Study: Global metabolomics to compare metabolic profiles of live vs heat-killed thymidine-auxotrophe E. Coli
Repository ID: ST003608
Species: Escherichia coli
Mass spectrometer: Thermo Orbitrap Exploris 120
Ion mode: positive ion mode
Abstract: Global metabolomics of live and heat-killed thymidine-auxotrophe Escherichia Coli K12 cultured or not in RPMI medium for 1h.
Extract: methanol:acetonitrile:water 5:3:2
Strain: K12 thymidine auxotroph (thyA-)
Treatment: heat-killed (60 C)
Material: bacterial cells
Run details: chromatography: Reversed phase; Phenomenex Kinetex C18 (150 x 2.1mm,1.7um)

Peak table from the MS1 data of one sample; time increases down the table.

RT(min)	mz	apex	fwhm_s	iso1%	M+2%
3.76	153.959	3.0e5	3	-	-
3.76	394.774	2.9e5	4	81	-
3.76	131.022	2.9e5	6	-	-
3.76	183.982	2.5e5	2	-	-
3.76	139.527	2.2e5	2	-	-
3.76	157.974	1.9e5	12	-	-
3.76	158.972	1.8e5	2	-	-
3.76	290.913	1.2e5	3	-	-
3.76	129.536	4.9e5	3	-	-
3.76	154.475	3.7e5	4	-	-
3.76	175.480	2.5e5	2	-	-
3.76	119.515	2.4e5	5	-	-
3.76	118.017	2.3e5	2	-	-
3.76	322.883	1.9e5	4	-	-
3.76	79.997	1.9e5	4	-	-
3.76	88.004	1.7e5	4	-	-
3.76	105.520	1.7e5	3	-	-
3.77	396.781	8.9e5	3	-	-
3.77	183.986	6.6e5	11	-	-
3.77	131.035	5.3e5	5	-	-
3.77	395.778	5.1e5	3	-	-
3.77	99.056	4.2e5	1	-	-
3.77	181.996	3.8e5	2	-	-
3.77	196.994	3.3e5	5	-	-
3.77	416.792	2.8e5	2	-	-
3.77	313.929	2.3e5	4	-	-
3.77	139.041	2.1e5	9	-	-
3.77	213.946	1.8e5	2	-	-
3.77	394.273	1.7e5	3	-	-
3.77	393.771	1.7e5	1	-	-
3.77	271.894	1.6e5	2	-	-
3.77	210.013	1.5e5	4	-	-
3.77	119.957	1.4e5	4	-	-
3.77	193.999	1.2e5	2	-	-
3.77	197.037	4.1e5	11	-	-
3.77	101.012	3.7e5	2	-	-
3.77	96.515	3.4e5	2	-	-
3.77	114.967	3.3e5	2	-	-
3.77	203.022	2.8e5	5	-	-
3.77	175.492	2.6e5	4	-	-
